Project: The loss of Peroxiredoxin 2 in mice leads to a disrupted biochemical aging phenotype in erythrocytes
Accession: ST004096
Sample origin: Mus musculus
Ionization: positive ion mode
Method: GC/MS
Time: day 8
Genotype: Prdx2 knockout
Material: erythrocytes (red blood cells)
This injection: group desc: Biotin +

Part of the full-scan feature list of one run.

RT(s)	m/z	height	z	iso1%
181	98.8	6.7e6	-	-
181	253.7	4.9e5	-	-
182	183.6	2.9e6	-	-
182	174.9	1.7e6	-	-
182	182.7	1.5e6	-	-
182	171.2	1.2e6	-	-
182	165.9	3.0e5	-	-
183	221.1	7.4e7	1	23
183	220.0	6.1e6	-	-
183	191.1	3.4e6	-	-
183	206.1	1.6e6	-	-
183	207.1	1.3e6	1	18
183	95.0	9.8e5	-	-
183	203.8	4.7e5	-	-
183	216.7	3.1e5	-	-
184	219.1	8.4e5	-	-
187	166.1	3.2e5	1	13
187	66.1	3.1e5	-	-
187	130.1	3.5e6	-	-
187	144.2	1.4e6	-	-
187	129.2	3.7e5	-	-
189	151.1	1.2e6	-	-
189	244.1	5.7e5	-	-
190	76.3	4.4e5	-	-
191	146.2	1.0e6	-	-
191	147.1	8.0e6	1	16
191	153.0	5.0e6	1	13
191	155.0	1.5e6	1	18
191	181.1	8.6e5	-	-
191	66.1	8.5e5	-	-
191	131.1	5.6e5	-	-
191	117.1	4.6e5	1	11
191	183.1	4.1e5	-	-
191	93.1	3.7e5	1	14
191	52.1	3.7e5	-	-
191	65.2	2.9e5	-	-
192	146.6	1.0e6	-	-
192	89.1	1.0e6	1	7
192	56.1	3.3e5	-	-
193	116.0	6.4e5	-	-
197	149.1	4.0e5	-	-
197	151.1	5.2e5	1	12
198	56.1	1.0e6	-	-
198	69.1	6.1e5	-	-
198	144.1	5.2e5	-	-
198	59.1	5.2e5	1	11
199	89.1	1.3e6	1	10
199	204.2	4.2e5	-	-
199	100.1	3.6e5	-	-
201	143.1	4.1e5	-	-
202	147.1	1.0e7	1	17
202	203.2	1.1e6	-	-
202	66.1	8.3e5	1	10
202	114.1	6.3e5	-	-
202	146.0	5.9e5	-	-
202	131.1	5.7e5	-	-
202	145.5	5.3e5	-	-
202	204.2	3.2e5	-	-
203	170.0	4.6e5	1	9
203	120.1	4.6e5	1	10
204	58.1	1.0e7	-	-
204	101.1	7.8e6	-	-
204	86.1	4.3e6	1	6
204	56.1	1.0e6	-	-
205	70.1	2.1e7	1	7
205	144.1	1.3e7	1	12
205	159.1	8.6e6	1	12
205	116.1	5.5e6	1	11
205	102.1	4.4e6	1	14
205	69.1	3.3e6	-	-
205	158.1	3.1e6	-	-
205	59.1	1.8e6	-	-
205	100.1	1.1e6	-	-
205	142.3	6.6e5	-	-
205	55.1	5.9e5	-	-
205	61.0	5.8e5	-	-
205	64.5	5.3e5	-	-
205	60.1	4.5e5	-	-
205	57.1	4.4e5	-	-
205	115.0	4.3e5	-	-
205	54.1	4.2e5	-	-
205	73.0	2.8e7	1	13
205	143.0	1.1e6	-	-
205	68.1	1.0e6	-	-
205	142.1	6.5e5	-	-
205	131.1	5.8e5	-	-
207	130.1	4.8e6	1	12
207	158.1	6.5e5	-	-
207	129.2	3.8e5	-	-
210	174.1	2.4e7	1	18
210	73.0	1.7e7	1	8
210	100.0	1.7e7	1	9
210	59.1	5.6e6	1	8
210	86.1	3.4e6	1	12
210	130.1	2.0e6	-	-
210	173.1	1.6e6	-	-
210	189.2	1.0e6	-	-
210	117.0	1.0e6	1	16
210	131.1	7.7e5	-	-
210	172.1	7.6e5	-	-
210	58.1	6.3e5	-	-
210	99.1	6.2e5	-	-
210	114.1	5.8e5	-	-
210	116.1	5.6e5	-	-
210	85.2	5.0e5	-	-
210	98.6	3.9e5	-	-
210	190.2	3.1e5	-	-
210	115.1	3.0e5	-	-
210	79.6	3.2e5	-	-
211	113.1	5.0e6	-	-
211	56.1	1.4e7	1	4
211	71.1	6.2e6	-	-
211	70.1	2.1e6	-	-
211	112.1	8.5e5	-	-
211	54.1	7.2e5	-	-
211	55.1	6.9e5	-	-
212	163.1	1.1e6	1	17
212	151.1	4.0e5	1	10
213	170.2	4.1e5	-	-
213	171.2	3.0e6	1	20
213	78.1	3.4e5	-	-
213	142.9	3.6e6	-	-
213	157.0	9.7e5	-	-
213	64.2	4.6e5	-	-
214	73.0	7.8e7	1	8
214	144.1	7.3e7	1	13
214	158.1	2.4e7	1	14
214	59.1	9.5e6	1	8
214	70.1	4.9e6	-	-
214	102.1	4.8e6	1	12
214	100.1	3.6e6	-	-
214	72.0	2.9e6	-	-
214	86.1	2.1e6	-	-
214	58.1	2.0e6	-	-
214	57.1	1.9e6	-	-
214	56.1	1.9e6	-	-
214	71.1	1.9e6	-	-
214	98.1	1.8e6	-	-
214	114.1	1.6e6	-	-
214	55.1	1.5e6	-	-
214	156.2	1.2e6	-	-
214	84.1	1.1e6	-	-
214	128.1	9.1e5	-	-
214	101.1	7.7e5	-	-
214	116.1	7.1e5	1	14
214	173.2	6.9e5	1	17
214	130.1	5.2e5	-	-
214	87.1	4.5e5	-	-
214	85.1	3.8e5	-	-
214	115.1	3.7e5	-	-
214	54.1	3.4e5	-	-
214	68.1	3.3e5	-	-
214	142.2	3.1e6	-	-
214	69.1	9.4e5	-	-
214	99.2	8.1e5	-	-
214	141.3	6.3e5	-	-
219	75.0	8.4e5	-	-
220	72.1	5.2e6	-	-
220	87.1	4.0e6	1	5
220	58.1	2.9e6	-	-
220	74.1	7.5e5	-	-
220	86.1	5.1e5	-	-
220	71.2	4.8e5	-	-
220	55.1	4.1e5	-	-
221	73.0	6.5e6	-	-
221	130.1	4.2e6	1	17
221	158.1	1.2e6	1	11
221	59.1	6.8e5	1	7
221	116.1	4.4e5	-	-
222	282.1	7.0e5	-	-
222	283.1	3.6e5	1	15
222	265.1	3.0e5	1	26
222	281.1	1.9e6	-	-
222	86.1	1.9e6	1	9
223	220.5	5.3e5	-	-
223	221.1	1.1e7	1	24
223	263.1	1.3e6	1	27
223	175.1	7.7e5	1	17
223	191.1	5.4e5	-	-
223	189.1	4.8e5	-	-
223	219.4	4.6e5	-	-
223	206.2	3.7e5	-	-
223	73.0	1.2e7	1	8
223	133.0	1.1e6	1	17
223	205.1	9.6e5	-	-
223	262.2	5.1e5	-	-
223	131.1	3.4e5	-	-
223	59.1	3.2e5	-	-
233	58.1	1.7e7	1	4
233	72.1	4.5e6	-	-
233	115.1	3.0e6	1	8
233	57.1	8.5e5	-	-
233	70.1	7.0e5	-	-
233	100.1	6.4e5	1	12
233	71.1	6.0e5	-	-
233	114.4	3.8e5	-	-
233	86.1	5.5e6	1	9
233	69.0	2.3e6	-	-
233	126.0	2.3e6	1	6
233	183.1	2.1e6	1	10
233	56.1	2.1e6	-	-
233	85.2	1.3e6	-	-
233	198.2	9.0e5	1	11
233	169.1	8.7e5	-	-
233	78.0	6.2e5	-	-
233	55.2	3.0e5	-	-
235	281.1	4.2e5	1	29
237	129.2	3.3e5	-	-
238	75.0	9.7e5	-	-
238	156.9	3.2e5	-	-
238	128.9	3.6e5	-	-
240	206.7	2.9e5	-	-
242	72.1	3.2e6	-	-
242	86.1	1.0e6	-	-
242	58.1	9.3e5	-	-
242	126.1	8.8e5	1	11
242	56.1	5.9e5	-	-
242	71.2	5.6e5	-	-
245	266.1	1.5e6	-	-
245	72.1	1.4e6	-	-
245	146.0	1.3e6	-	-
245	173.3	6.2e5	-	-
245	168.2	5.8e5	1	13
245	71.2	5.7e5	-	-
245	145.0	5.1e5	-	-
245	76.1	5.1e5	-	-
245	132.1	3.2e5	-	-
245	73.0	2.4e7	1	8
245	147.1	1.7e7	1	15
245	262.2	3.8e6	1	23
245	174.1	3.5e6	1	17
245	151.1	3.3e6	1	14
245	77.0	2.7e6	1	7
245	100.0	1.9e6	1	13
245	131.1	1.3e6	-	-
245	221.1	1.0e6	1	22
245	133.0	6.4e5	-	-
245	158.1	6.1e5	-	-
245	150.4	6.0e5	-	-
245	59.1	6.0e5	1	9
245	117.0	5.4e5	-	-
245	267.1	5.0e5	-	-
245	115.0	3.7e5	-	-
245	224.1	3.6e5	-	-
245	265.2	3.4e5	-	-
249	206.6	3.4e5	-	-
250	207.1	1.3e6	-	-
250	208.1	3.8e5	-	-
253	86.1	9.8e5	1	9
259	207.1	1.2e6	1	22
261	174.2	1.0e6	1	13
261	130.1	8.4e5	-	-
262	192.2	7.9e5	-	-
262	116.1	7.5e5	-	-
262	219.2	6.0e5	1	19
262	145.0	4.6e5	-	-
262	189.3	3.9e5	-	-
262	71.1	3.3e5	-	-
262	67.0	3.2e5	1	9
262	73.0	2.3e7	1	8
262	147.1	1.8e7	1	15
262	117.0	1.4e7	1	9
262	191.2	2.9e6	-	-
262	190.2	2.2e6	-	-
262	66.1	2.0e6	-	-
262	133.1	1.3e6	-	-
262	145.8	1.1e6	-	-
262	59.1	9.1e5	-	-
262	131.1	7.9e5	-	-
262	88.1	7.2e5	1	11
262	58.1	5.4e5	-	-
262	55.1	4.0e5	-	-
262	115.1	3.2e5	-	-
262	61.1	3.1e5	-	-
262	101.1	3.1e5	-	-
262	72.0	1.3e6	-	-
266	221.2	7.4e5	-	-
268	72.1	1.6e6	-	-
268	146.1	3.3e5	-	-
268	73.0	1.6e7	1	8
268	147.1	3.8e6	1	14
268	103.0	3.2e6	1	10
268	192.1	2.4e6	1	21
268	77.0	1.6e6	1	8
268	272.1	9.9e5	1	18
268	188.2	8.8e5	-	-
268	100.1	6.5e5	-	-
268	56.1	4.4e5	-	-
268	191.2	3.6e5	-	-
268	59.1	3.1e5	-	-
268	58.1	3.1e5	-	-
282	74.1	3.9e5	-	-
282	143.1	2.6e6	1	18
282	75.0	1.0e6	-	-
282	188.2	6.1e5	1	16
282	70.0	6.1e5	-	-
282	56.1	3.8e5	-	-
282	59.1	3.1e5	-	-
282	203.2	3.0e5	1	11
284	76.0	1.3e6	-	-
284	170.1	2.6e6	1	12
284	197.3	2.3e6	-	-
284	119.5	1.3e6	-	-
284	83.1	8.8e5	-	-
284	270.2	6.8e5	1	24
284	126.1	6.3e5	-	-
284	149.1	5.1e5	1	13
284	107.1	4.6e5	-	-
284	50.5	4.6e5	-	-
284	104.1	3.8e5	-	-
284	269.2	3.2e5	-	-
284	97.0	3.2e5	-	-
284	254.6	3.1e5	-	-
285	86.1	1.7e8	1	6
285	73.0	6.7e7	1	8
285	198.1	2.3e7	1	12
285	85.1	2.0e7	-	-
285	77.0	1.9e7	1	10
285	58.1	1.3e7	-	-
285	56.1	1.2e7	-	-
285	72.1	1.0e7	-	-
285	70.1	7.9e6	-	-
285	57.1	7.5e6	-	-
285	127.1	5.2e6	1	11
285	120.0	4.4e6	1	10
285	130.1	3.4e6	1	15
285	84.1	3.4e6	-	-
285	69.1	2.8e6	-	-
285	71.1	2.8e6	-	-
285	59.1	2.1e6	-	-
285	255.2	2.1e6	1	15
285	113.0	1.7e6	1	9
285	55.1	1.6e6	-	-
285	54.1	1.2e6	-	-
285	143.0	1.0e6	-	-
285	63.0	9.4e5	-	-
285	68.2	7.6e5	-	-
285	99.1	7.4e5	-	-
285	100.0	5.9e5	-	-
285	195.8	5.0e5	-	-
285	97.2	4.3e5	-	-
285	81.1	3.9e5	-	-
285	195.0	3.5e5	-	-
285	53.1	3.5e5	-	-
285	145.1	3.5e5	-	-
285	61.1	3.1e5	-	-
285	169.4	4.5e5	-	-
286	116.1	4.1e6	1	14
286	147.1	1.1e6	-	-
286	115.3	4.7e5	-	-
287	170.2	4.5e5	1	17
291	86.1	3.5e5	-	-
292	75.0	1.4e6	1	12
292	67.1	1.3e6	1	7
292	55.1	1.3e6	-	-
292	82.1	1.1e6	-	-
292	81.1	8.2e5	-	-
292	59.1	5.5e5	-	-
292	83.1	4.9e5	-	-
292	54.1	4.1e5	-	-
292	89.1	3.4e5	-	-
293	72.3	5.5e5	-	-
294	73.0	2.8e6	1	12
294	143.1	2.4e6	1	18
294	70.0	4.6e5	-	-
294	72.1	4.5e5	-	-
294	188.2	3.5e5	-	-
294	56.1	2.9e5	-	-
296	102.1	1.6e6	1	12
296	147.1	1.2e6	-	-
301	188.2	5.4e5	1	14
301	130.1	5.1e5	-	-
301	174.0	3.4e5	-	-
301	74.1	3.0e5	-	-
302	72.2	3.8e5	-	-
302	267.1	3.5e5	-	-
303	355.2	4.3e5	1	20
305	158.0	3.6e5	1	21
306	86.1	1.2e6	1	8
307	72.1	3.7e5	-	-
308	191.1	4.8e5	-	-
314	72.4	2.9e5	-	-
319	281.1	3.1e5	1	30
319	146.7	6.5e5	-	-
320	91.1	3.6e6	-	-
320	92.1	1.9e6	1	10
320	148.1	1.1e6	-	-
320	65.1	4.6e5	-	-
320	77.1	4.0e5	-	-
324	241.1	3.6e5	1	16
326	72.4	1.0e6	-	-
326	336.1	7.1e5	1	28
326	73.1	6.0e6	1	9
326	221.1	2.2e6	-	-
326	147.1	1.2e6	1	17
326	207.1	9.0e5	1	20
326	248.1	8.6e5	1	29
326	225.1	7.0e5	1	17
326	222.2	6.2e5	-	-
326	151.1	4.8e5	1	12
